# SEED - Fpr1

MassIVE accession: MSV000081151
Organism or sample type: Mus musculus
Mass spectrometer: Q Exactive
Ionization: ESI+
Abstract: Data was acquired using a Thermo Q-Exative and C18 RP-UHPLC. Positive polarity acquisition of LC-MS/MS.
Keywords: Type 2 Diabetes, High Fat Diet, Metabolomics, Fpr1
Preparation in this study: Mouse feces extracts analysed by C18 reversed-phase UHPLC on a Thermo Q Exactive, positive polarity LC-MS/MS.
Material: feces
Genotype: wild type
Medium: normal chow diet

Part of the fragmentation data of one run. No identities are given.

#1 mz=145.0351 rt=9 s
m=56.965;h=4
m=62.929;h=1
m=84.960;h=100
m=85.963;h=3
m=97.008;h=5
m=99.044;h=1
m=102.970;h=23
m=120.981;h=9
m=121.966;h=14
m=122.019;h=66

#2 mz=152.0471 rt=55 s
m=58.066;h=29
m=59.073;h=41
m=70.942;h=7
m=84.960;h=5
m=100.024;h=7
m=111.968;h=16
m=128.019;h=18
m=129.020;h=6
m=129.979;h=7
m=152.047;h=100

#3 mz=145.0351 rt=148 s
m=56.965;h=3
m=62.929;h=4
m=81.014;h=4
m=84.960;h=60
m=97.008;h=8
m=102.970;h=12
m=103.955;h=2
m=120.981;h=5
m=121.966;h=26
m=122.019;h=100

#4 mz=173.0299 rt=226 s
m=87.044;h=12
m=99.003;h=9
m=122.019;h=60
m=125.961;h=3
m=130.040;h=4
m=130.967;h=4
m=132.003;h=20
m=148.977;h=10
m=149.941;h=4
m=150.014;h=100

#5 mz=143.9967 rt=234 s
m=56.965;h=8
m=70.013;h=16
m=79.018;h=100
m=84.960;h=17
m=88.023;h=45
m=97.028;h=2
m=102.970;h=3
m=120.024;h=2
m=121.966;h=8
m=122.019;h=10

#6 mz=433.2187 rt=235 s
m=74.060;h=6
m=84.081;h=8
m=86.097;h=6
m=109.101;h=4
m=119.086;h=4
m=120.065;h=8
m=121.101;h=4
m=125.095;h=5
m=146.081;h=5
m=433.219;h=100

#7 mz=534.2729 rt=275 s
m=140.068;h=19
m=237.152;h=7
m=411.220;h=9
m=429.232;h=37
m=447.240;h=90
m=448.246;h=7
m=465.251;h=56
m=483.261;h=9
m=493.248;h=28
m=511.258;h=100

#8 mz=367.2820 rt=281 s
m=73.976;h=4
m=74.072;h=10
m=90.977;h=8
m=105.070;h=5
m=367.283;h=100

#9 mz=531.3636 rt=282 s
m=56.065;h=54
m=72.894;h=55
m=147.929;h=60
m=202.861;h=61
m=253.075;h=55
m=346.346;h=62
m=419.837;h=77
m=463.237;h=100
m=477.280;h=98

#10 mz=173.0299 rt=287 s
m=72.081;h=3
m=87.044;h=19
m=99.003;h=10
m=122.019;h=59
m=130.039;h=3
m=130.967;h=3
m=132.003;h=21
m=148.977;h=7
m=149.940;h=5
m=150.014;h=100

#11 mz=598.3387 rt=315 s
m=59.049;h=18
m=62.940;h=4
m=117.090;h=4
m=140.068;h=8
m=162.055;h=100
m=190.050;h=35
m=197.150;h=4
m=208.060;h=90

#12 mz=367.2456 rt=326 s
m=90.976;h=3
m=94.067;h=1
m=140.097;h=1
m=214.099;h=2
m=215.785;h=2
m=367.245;h=100

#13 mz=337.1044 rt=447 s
m=62.066;h=6
m=75.969;h=6
m=80.948;h=70
m=90.977;h=16
m=107.967;h=9
m=337.103;h=100

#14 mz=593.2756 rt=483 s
m=90.976;h=9
m=184.889;h=13
m=214.005;h=6
m=252.876;h=14
m=309.326;h=12
m=310.309;h=66
m=327.337;h=11
m=430.092;h=7
m=533.257;h=13
m=593.276;h=100

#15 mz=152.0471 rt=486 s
m=88.004;h=100
m=89.002;h=21
m=97.010;h=52
m=98.007;h=11
m=100.014;h=17
m=111.020;h=25
m=115.964;h=20
m=133.975;h=11
m=138.980;h=10
m=152.047;h=17

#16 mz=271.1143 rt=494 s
m=57.070;h=14
m=118.115;h=6
m=124.086;h=6
m=135.002;h=24
m=184.889;h=47
m=185.890;h=7
m=271.115;h=100

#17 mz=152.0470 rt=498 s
m=87.004;h=8
m=88.004;h=100
m=89.002;h=20
m=97.009;h=53
m=98.007;h=10
m=100.014;h=18
m=111.020;h=24
m=115.964;h=20
m=133.975;h=13
m=138.980;h=10

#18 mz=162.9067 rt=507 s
m=90.976;h=36
m=105.033;h=100
m=116.070;h=37

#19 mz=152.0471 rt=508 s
m=88.004;h=100
m=89.002;h=18
m=97.009;h=63
m=98.007;h=8
m=100.014;h=17
m=111.020;h=24
m=115.964;h=19
m=133.975;h=13
m=138.980;h=9
m=152.047;h=10

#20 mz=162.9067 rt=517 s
m=90.977;h=36
m=105.033;h=100
m=116.071;h=20

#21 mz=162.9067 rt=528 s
m=57.070;h=21
m=80.948;h=19
m=90.977;h=23
m=99.051;h=23
m=105.034;h=100
m=162.908;h=26

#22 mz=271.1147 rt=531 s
m=90.976;h=3
m=120.890;h=3
m=135.003;h=8
m=148.086;h=3
m=184.888;h=54
m=185.889;h=7
m=230.141;h=7
m=271.115;h=100

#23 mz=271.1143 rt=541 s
m=90.977;h=4
m=132.174;h=4
m=135.003;h=17
m=138.176;h=3
m=148.087;h=5
m=184.889;h=72
m=185.890;h=6
m=230.139;h=5
m=271.115;h=100

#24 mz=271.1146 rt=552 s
m=57.042;h=3
m=120.910;h=4
m=124.087;h=4
m=133.051;h=4
m=135.002;h=22
m=184.889;h=58
m=225.110;h=5
m=230.140;h=8
m=271.115;h=100

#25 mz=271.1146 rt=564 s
m=135.003;h=29
m=184.889;h=27
m=271.115;h=100
